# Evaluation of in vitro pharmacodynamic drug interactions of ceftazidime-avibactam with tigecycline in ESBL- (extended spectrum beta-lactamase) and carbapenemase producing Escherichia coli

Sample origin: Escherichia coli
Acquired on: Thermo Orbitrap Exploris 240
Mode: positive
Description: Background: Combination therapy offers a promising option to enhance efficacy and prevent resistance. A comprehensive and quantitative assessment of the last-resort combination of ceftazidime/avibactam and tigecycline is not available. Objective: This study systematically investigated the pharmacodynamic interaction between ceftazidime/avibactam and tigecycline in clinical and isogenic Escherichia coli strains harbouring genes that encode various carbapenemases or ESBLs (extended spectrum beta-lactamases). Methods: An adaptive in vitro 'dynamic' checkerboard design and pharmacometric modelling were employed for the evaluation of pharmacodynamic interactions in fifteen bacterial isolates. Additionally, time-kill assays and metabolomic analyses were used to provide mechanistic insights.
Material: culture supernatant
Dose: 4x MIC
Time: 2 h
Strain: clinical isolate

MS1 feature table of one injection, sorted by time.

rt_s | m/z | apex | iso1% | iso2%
733 | 528.288 | 5.8e5 | 23 | -
733 | 407.697 | 5.6e5 | 48 | -
733 | 317.218 | 4.2e6 | 16 | -
733 | 328.185 | 9.7e5 | 28 | -
733 | 449.188 | 8.5e5 | 17 | -
733 | 193.082 | 7.9e5 | - | -
734 | 86.096 | 5.3e6 | - | -
734 | 373.171 | 1.2e6 | 20 | -
734 | 497.259 | 9.5e5 | 47 | -
735 | 118.086 | 4.7e6 | - | -
735 | 436.208 | 2.3e6 | 42 | -
736 | 166.086 | 5.9e6 | - | -
736 | 72.081 | 3.4e6 | - | -
737 | 70.065 | 3.4e6 | - | -
737 | 274.248 | 7.1e5 | - | -
737 | 274.203 | 6.5e5 | - | -
737 | 234.108 | 5.6e5 | - | -
738 | 400.230 | 3.3e6 | 20 | -
738 | 217.082 | 1.7e6 | 13 | -
738 | 296.169 | 6.1e5 | - | -
739 | 275.184 | 7.0e6 | 7 | -
739 | 547.367 | 4.3e6 | 24 | -
739 | 72.079 | 1.2e6 | - | -
739 | 68.547 | 8.6e5 | - | -
739 | 175.119 | 7.3e5 | - | -
739 | 257.075 | 6.0e5 | - | -
742 | 322.187 | 6.0e6 | 15 | -
742 | 156.077 | 5.4e6 | - | -
742 | 561.780 | 1.0e6 | - | -
743 | 407.229 | 4.5e6 | 20 | -
743 | 90.055 | 3.2e6 | - | -
743 | 695.340 | 1.9e6 | 87 | -
743 | 310.187 | 7.4e5 | - | -
743 | 170.092 | 6.4e5 | - | -
744 | 421.186 | 8.8e5 | 20 | -
744 | 442.241 | 6.3e5 | 19 | -
744 | 156.077 | 5.6e6 | - | -
744 | 365.185 | 1.1e6 | 14 | -
744 | 343.209 | 6.7e5 | - | -
745 | 166.086 | 5.9e6 | - | -
745 | 267.134 | 4.9e6 | 13 | -
746 | 176.055 | 3.6e6 | 9 | -
746 | 460.313 | 3.1e6 | 22 | 4
746 | 226.155 | 1.1e6 | 10 | -
746 | 767.403 | 1.0e6 | 27 | -
746 | 542.256 | 9.3e5 | - | -
746 | 88.039 | 8.8e5 | - | -
746 | 299.085 | 6.7e5 | - | -
746 | 384.206 | 6.5e5 | 33 | -
747 | 362.156 | 3.4e6 | 18 | -
747 | 241.082 | 1.4e6 | 13 | -
747 | 525.770 | 7.2e5 | 58 | -
748 | 133.584 | 1.3e6 | - | -
748 | 161.128 | 1.1e6 | - | -
748 | 267.158 | 9.4e5 | - | -
748 | 429.245 | 6.8e5 | 20 | -
748 | 339.179 | 6.2e5 | - | -
749 | 166.086 | 5.3e6 | - | -
749 | 278.663 | 2.2e6 | 26 | -
749 | 497.259 | 1.5e6 | 57 | -
749 | 415.219 | 7.0e5 | 26 | -
749 | 449.187 | 5.9e5 | - | -
749 | 432.172 | 5.9e5 | - | -
750 | 70.065 | 4.1e6 | - | -
750 | 227.114 | 1.9e6 | - | -
750 | 431.188 | 9.1e5 | 12 | -
750 | 70.064 | 6.6e5 | - | -
750 | 556.319 | 6.1e5 | 30 | -
751 | 294.181 | 4.1e6 | 15 | -
751 | 378.151 | 2.4e6 | 14 | -
751 | 273.169 | 2.0e6 | - | -
752 | 175.119 | 3.7e6 | 10 | -
752 | 137.091 | 2.1e6 | - | -
752 | 191.066 | 1.9e6 | 7 | -
753 | 166.086 | 5.3e6 | - | -
753 | 86.096 | 4.9e6 | - | -
753 | 90.055 | 3.0e6 | - | -
753 | 420.222 | 7.3e5 | 34 | -
753 | 382.172 | 7.2e5 | 22 | -
753 | 490.250 | 6.3e5 | - | -
754 | 403.230 | 1.0e6 | 17 | -
754 | 72.079 | 9.0e5 | - | -
754 | 147.113 | 8.6e5 | - | -
754 | 129.102 | 6.4e5 | - | -
755 | 217.082 | 4.5e6 | 9 | -
755 | 228.170 | 2.9e6 | 14 | -
755 | 517.772 | 2.0e6 | 53 | -
755 | 247.179 | 1.9e6 | 8 | -
755 | 348.140 | 1.2e6 | - | -
756 | 246.173 | 2.0e6 | - | -
756 | 360.140 | 9.8e5 | - | -
756 | 246.191 | 8.5e5 | - | -
756 | 404.202 | 3.2e6 | 18 | -
756 | 562.278 | 1.3e6 | 52 | -
756 | 303.202 | 1.0e6 | 16 | -
757 | 361.208 | 6.8e6 | 17 | -
757 | 120.065 | 2.7e6 | - | -
757 | 547.260 | 6.0e5 | 32 | -
758 | 90.055 | 3.2e6 | - | -
758 | 372.224 | 3.1e6 | 14 | -
758 | 400.230 | 6.1e5 | - | -
759 | 192.086 | 2.6e6 | 8 | -
759 | 373.171 | 6.8e5 | 20 | -
759 | 415.211 | 5.7e5 | 51 | -
761 | 314.171 | 1.0e6 | 15 | -
761 | 532.267 | 9.2e5 | 48 | -
761 | 386.240 | 7.0e5 | 17 | -
762 | 166.086 | 5.2e6 | - | -
762 | 334.179 | 1.5e6 | 31 | -
762 | 395.203 | 1.4e6 | 19 | -
762 | 727.888 | 8.7e5 | 62 | -
762 | 456.724 | 7.6e5 | 44 | -
762 | 325.139 | 7.0e5 | 20 | -
762 | 245.113 | 6.3e5 | - | -
763 | 402.187 | 6.8e6 | 19 | -
763 | 425.262 | 3.0e6 | 23 | -
763 | 157.108 | 1.2e6 | - | -
763 | 102.055 | 8.3e5 | - | -
763 | 270.181 | 6.2e5 | - | -
764 | 188.176 | 5.2e6 | 10 | -
764 | 171.149 | 8.3e5 | - | -
764 | 483.243 | 7.1e5 | 52 | -
764 | 519.259 | 6.6e5 | 58 | -
764 | 84.081 | 6.0e5 | - | -
765 | 375.223 | 6.4e6 | 17 | 2
765 | 411.223 | 5.2e6 | 25 | -
765 | 386.132 | 8.1e5 | - | -
765 | 347.229 | 7.4e5 | 21 | -
766 | 173.128 | 1.2e6 | 11 | -
766 | 329.193 | 6.1e5 | - | -
766 | 261.144 | 5.8e5 | - | -
767 | 226.155 | 5.3e6 | 11 | -
767 | 243.134 | 1.0e6 | 15 | -
768 | 90.055 | 3.3e6 | 5 | -
768 | 245.163 | 2.7e6 | 13 | 5
768 | 70.064 | 1.6e6 | - | -
768 | 506.245 | 1.2e6 | - | -
768 | 122.586 | 1.1e6 | - | -
768 | 303.112 | 6.0e5 | - | -
768 | 333.213 | 6.2e6 | 15 | -
768 | 407.196 | 2.2e6 | 19 | 4
768 | 415.219 | 1.1e6 | 22 | -
769 | 421.186 | 2.0e6 | 18 | -
769 | 262.139 | 7.8e5 | 17 | -
769 | 271.103 | 5.7e5 | - | -
770 | 166.086 | 6.1e6 | - | -
770 | 86.096 | 5.6e6 | - | -
770 | 70.065 | 4.0e6 | - | -
770 | 72.081 | 3.1e6 | - | -
770 | 367.197 | 1.6e6 | 20 | -
770 | 267.109 | 1.4e6 | 13 | -
770 | 532.283 | 7.4e5 | 23 | -
771 | 104.070 | 2.2e6 | - | -
771 | 393.180 | 5.9e5 | - | -
772 | 74.060 | 1.1e6 | - | -
772 | 212.066 | 7.6e5 | 9 | -
774 | 245.077 | 1.3e6 | 12 | -
774 | 258.145 | 5.9e5 | - | -
775 | 416.748 | 6.7e5 | 38 | -
776 | 386.214 | 2.0e6 | 16 | -
776 | 374.214 | 1.3e6 | 9 | -
777 | 310.187 | 4.3e6 | 17 | -
777 | 311.123 | 1.7e6 | 13 | -
777 | 227.114 | 1.4e6 | - | -
777 | 278.153 | 9.9e5 | - | -
777 | 143.105 | 6.2e5 | - | -
778 | 285.203 | 1.9e6 | - | -
778 | 221.077 | 7.9e5 | - | -
779 | 176.116 | 5.2e6 | - | -
779 | 364.135 | 7.8e5 | - | -
780 | 399.238 | 2.4e6 | 18 | 8
780 | 180.135 | 9.8e5 | - | -
780 | 371.212 | 6.1e5 | - | -
781 | 523.342 | 5.1e6 | 20 | -
781 | 70.065 | 4.4e6 | - | -
781 | 175.124 | 4.4e6 | - | -
781 | 175.114 | 4.0e6 | 4 | 15
781 | 697.453 | 2.0e6 | 30 | -
781 | 157.108 | 1.8e6 | 8 | -
781 | 355.250 | 1.2e6 | - | -
781 | 175.151 | 1.1e6 | - | -
781 | 176.125 | 1.0e6 | - | -
781 | 175.106 | 1.0e6 | - | -
782 | 86.096 | 4.5e6 | - | -
782 | 175.114 | 4.4e6 | 4 | 13
782 | 130.097 | 1.7e6 | - | -
782 | 197.101 | 1.3e6 | - | -
782 | 512.293 | 7.8e5 | 28 | -
782 | 175.130 | 6.3e5 | - | -
783 | 175.112 | 1.4e6 | 11 | -
784 | 175.125 | 2.6e6 | - | -
784 | 175.126 | 1.3e6 | - | -
784 | 175.149 | 9.3e5 | - | -
785 | 175.115 | 2.2e6 | - | -
786 | 171.149 | 1.8e6 | - | -
787 | 285.084 | 1.5e6 | - | -
787 | 633.338 | 6.1e5 | 51 | -
788 | 401.214 | 1.1e6 | 14 | -
788 | 416.225 | 7.4e5 | 20 | -
788 | 429.245 | 6.1e5 | - | -
789 | 201.111 | 6.1e5 | 26 | -
790 | 166.086 | 5.5e6 | - | -
790 | 416.166 | 1.3e6 | 18 | -
790 | 479.724 | 7.6e5 | 58 | -
791 | 90.055 | 3.1e6 | - | -
791 | 311.173 | 9.2e5 | - | -
791 | 372.224 | 6.8e5 | 37 | -
792 | 244.165 | 4.3e6 | - | -
792 | 147.112 | 3.8e6 | - | -
792 | 72.081 | 3.1e6 | 6 | -
792 | 120.065 | 2.4e6 | - | -
792 | 303.112 | 1.5e6 | 15 | -
792 | 569.759 | 6.1e5 | 49 | -
792 | 130.086 | 6.5e6 | - | -
792 | 256.645 | 7.9e5 | - | -
793 | 272.171 | 1.3e6 | - | -
793 | 114.102 | 6.3e5 | - | -
794 | 166.086 | 4.8e6 | - | -
794 | 512.282 | 1.1e6 | 32 | -
794 | 240.171 | 9.0e5 | - | -
794 | 258.194 | 8.2e5 | - | -
794 | 223.144 | 6.1e5 | - | -
795 | 147.107 | 1.8e6 | - | -
795 | 213.098 | 1.8e6 | - | -
795 | 157.108 | 1.8e6 | - | -
795 | 501.375 | 9.3e5 | - | -
795 | 130.082 | 6.8e5 | - | -
795 | 147.102 | 6.2e5 | - | -
796 | 147.108 | 4.9e6 | - | -
796 | 147.088 | 2.0e6 | - | -
796 | 130.089 | 2.0e6 | - | -
796 | 147.106 | 1.3e6 | - | -
796 | 286.151 | 8.5e5 | - | -
796 | 284.171 | 7.8e5 | - | -
796 | 313.209 | 5.6e5 | - | -
797 | 346.208 | 2.3e6 | - | -
797 | 136.106 | 2.0e6 | - | -
797 | 228.417 | 6.9e5 | - | -
798 | 153.133 | 6.8e6 | - | -
798 | 148.110 | 4.8e6 | 8 | -
798 | 101.107 | 1.5e6 | 10 | -
798 | 317.193 | 7.4e5 | - | -
799 | 269.149 | 1.7e6 | 17 | -
799 | 173.128 | 1.5e6 | - | -
799 | 655.339 | 5.9e5 | 29 | -
800 | 439.218 | 3.7e6 | 22 | -
800 | 373.208 | 7.6e5 | - | -
800 | 131.083 | 7.4e5 | - | -
800 | 147.104 | 6.4e5 | - | -
801 | 542.292 | 1.6e6 | 26 | -
801 | 358.208 | 1.5e6 | - | -
801 | 147.137 | 1.5e6 | - | -
801 | 147.089 | 1.4e6 | - | -
802 | 225.126 | 5.0e6 | 10 | 6
802 | 277.139 | 2.4e6 | 14 | -
802 | 130.089 | 1.5e6 | - | -
802 | 371.232 | 1.2e6 | 15 | -
802 | 290.146 | 8.4e5 | - | -
803 | 333.213 | 5.8e6 | 13 | -
803 | 147.117 | 2.5e6 | - | -
803 | 396.236 | 1.1e6 | 38 | -
803 | 459.267 | 6.3e5 | - | -
804 | 375.223 | 4.3e6 | 22 | -
804 | 70.065 | 3.3e6 | - | -
804 | 507.779 | 1.4e6 | - | -
804 | 262.139 | 6.8e6 | 10 | -
804 | 490.250 | 3.7e6 | 19 | -
804 | 331.208 | 1.5e6 | 14 | -
805 | 72.081 | 2.9e6 | - | -
805 | 557.303 | 2.6e6 | 25 | -
806 | 507.277 | 2.9e6 | 16 | -
806 | 218.150 | 2.8e6 | 10 | -
806 | 569.777 | 7.9e5 | 63 | -
806 | 376.219 | 6.0e5 | - | -
806 | 388.219 | 5.9e5 | 25 | -
807 | 285.203 | 3.8e6 | 14 | -
807 | 695.328 | 1.1e6 | 85 | -
808 | 494.308 | 8.2e5 | 28 | -
808 | 229.118 | 6.0e5 | - | -
808 | 205.118 | 5.9e5 | - | -
809 | 166.086 | 5.0e6 | - | -
809 | 249.045 | 2.3e6 | - | -
809 | 258.145 | 9.3e5 | - | -
809 | 143.105 | 8.9e5 | - | -
809 | 247.129 | 7.9e5 | - | -
809 | 662.311 | 6.6e5 | 75 | -
809 | 245.038 | 6.5e5 | - | -
810 | 278.651 | 8.3e5 | 20 | -
811 | 120.065 | 2.6e6 | - | -
811 | 304.161 | 1.9e6 | 15 | -
811 | 304.174 | 7.6e5 | - | -
813 | 638.319 | 5.8e5 | 66 | -
814 | 72.081 | 3.0e6 | - | -
815 | 213.098 | 7.0e6 | 8 | 2
815 | 70.065 | 3.1e6 | - | -
815 | 555.277 | 1.2e6 | 28 | -
815 | 690.312 | 1.1e6 | 69 | -
815 | 251.191 | 7.8e5 | - | -
816 | 501.375 | 1.1e6 | 28 | -
816 | 526.243 | 8.9e5 | 52 | -
817 | 290.146 | 1.3e6 | 15 | -
817 | 289.187 | 8.0e5 | 17 | -
817 | 427.709 | 1.3e6 | 41 | -
817 | 243.109 | 1.0e6 | 11 | 10
818 | 397.256 | 2.7e6 | 23 | 3
818 | 277.139 | 1.6e6 | 10 | -
819 | 360.199 | 8.0e5 | 14 | -
820 | 72.081 | 3.1e6 | - | -
820 | 90.055 | 2.8e6 | - | -
820 | 354.177 | 1.0e6 | 15 | -
820 | 247.153 | 7.7e5 | - | -
821 | 129.102 | 2.2e6 | - | -
821 | 276.155 | 2.0e6 | 14 | -
823 | 117.074 | 2.2e6 | 7 | -
824 | 70.065 | 7.1e6 | 4 | -
824 | 490.250 | 2.1e6 | 22 | -
825 | 257.204 | 6.2e5 | - | -
826 | 301.223 | 3.3e6 | 14 | -
826 | 262.139 | 3.2e6 | 12 | -
826 | 90.055 | 2.8e6 | - | -
826 | 258.194 | 8.6e5 | 13 | -
826 | 481.316 | 7.0e5 | 15 | -
826 | 421.212 | 5.7e5 | 33 | -
827 | 129.102 | 4.6e6 | - | -
827 | 240.171 | 8.8e5 | 20 | -
828 | 86.096 | 5.5e6 | - | -
828 | 588.407 | 3.2e6 | 29 | 5
828 | 294.707 | 2.9e6 | 29 | -
828 | 129.604 | 6.3e5 | - | -
829 | 72.081 | 2.8e6 | - | -
829 | 577.775 | 7.3e5 | 50 | -
829 | 450.712 | 7.1e5 | - | -
829 | 526.298 | 7.0e5 | 23 | -
829 | 439.195 | 7.0e5 | 44 | -
829 | 266.166 | 6.8e5 | 19 | -
830 | 243.109 | 1.6e6 | 13 | -
833 | 425.262 | 3.8e6 | 19 | -
833 | 213.135 | 1.1e6 | 26 | -
833 | 277.164 | 9.2e5 | - | -
833 | 512.282 | 7.6e5 | 26 | -
834 | 133.097 | 1.4e6 | - | -
834 | 425.214 | 9.0e5 | 17 | -
834 | 467.706 | 8.2e5 | 39 | -
834 | 390.209 | 6.2e5 | - | -
835 | 200.139 | 2.0e6 | 10 | -
835 | 240.132 | 6.7e5 | - | -
836 | 166.086 | 5.8e6 | - | -
836 | 70.065 | 4.4e6 | - | -
836 | 118.086 | 4.2e6 | - | -
836 | 72.081 | 3.2e6 | - | -
836 | 690.312 | 2.4e6 | 78 | -
836 | 120.081 | 1.4e6 | - | -
836 | 74.060 | 9.7e5 | - | -
836 | 219.147 | 8.5e5 | 13 | -
837 | 86.096 | 5.4e6 | - | -
838 | 360.199 | 1.5e6 | 12 | -
838 | 479.222 | 6.6e5 | 42 | -
838 | 407.202 | 6.0e5 | 40 | -
839 | 90.055 | 2.8e6 | - | -
840 | 84.081 | 1.7e6 | - | -
840 | 218.157 | 6.5e5 | - | -
841 | 120.065 | 2.4e6 | - | -
841 | 201.123 | 2.7e6 | 11 | -
841 | 129.102 | 1.8e6 | - | -
843 | 294.148 | 3.8e6 | 12 | 7
843 | 577.282 | 5.8e5 | 25 | 22
845 | 166.086 | 5.3e6 | - | -
845 | 230.150 | 6.3e5 | 14 | -
846 | 334.161 | 7.7e5 | 17 | -
847 | 489.241 | 7.2e5 | - | -
848 | 88.039 | 2.9e6 | 3 | -
848 | 371.025 | 9.2e5 | - | -
848 | 393.198 | 6.9e5 | 40 | -
848 | 486.249 | 5.7e5 | 43 | -
849 | 503.318 | 7.9e5 | 22 | -
849 | 405.198 | 7.0e5 | 13 | -
850 | 72.081 | 2.8e6 | - | -
850 | 90.055 | 2.8e6 | - | -
850 | 405.209 | 9.1e5 | 14 | -
850 | 256.645 | 8.0e5 | - | -
850 | 252.163 | 7.5e5 | 21 | -
852 | 118.086 | 3.9e6 | - | -
852 | 361.183 | 3.9e6 | 14 | -
852 | 425.214 | 3.1e6 | 19 | -
852 | 333.140 | 1.3e6 | 15 | -
852 | 275.171 | 1.0e6 | 11 | -
853 | 303.177 | 7.4e5 | - | -
854 | 192.087 | 9.4e5 | - | -
854 | 532.272 | 7.3e5 | 22 | -
855 | 718.865 | 2.2e6 | 66 | -
856 | 90.055 | 3.0e6 | - | -
856 | 173.128 | 1.8e6 | 8 | -
856 | 609.261 | 1.1e6 | 19 | -
856 | 222.656 | 7.5e5 | 20 | -
857 | 130.086 | 4.2e6 | - | -
857 | 573.298 | 1.9e6 | 22 | -
857 | 428.735 | 6.3e5 | 32 | -
858 | 163.108 | 4.8e6 | 6 | -
858 | 84.081 | 1.2e6 | - | -
858 | 347.192 | 6.0e5 | - | -
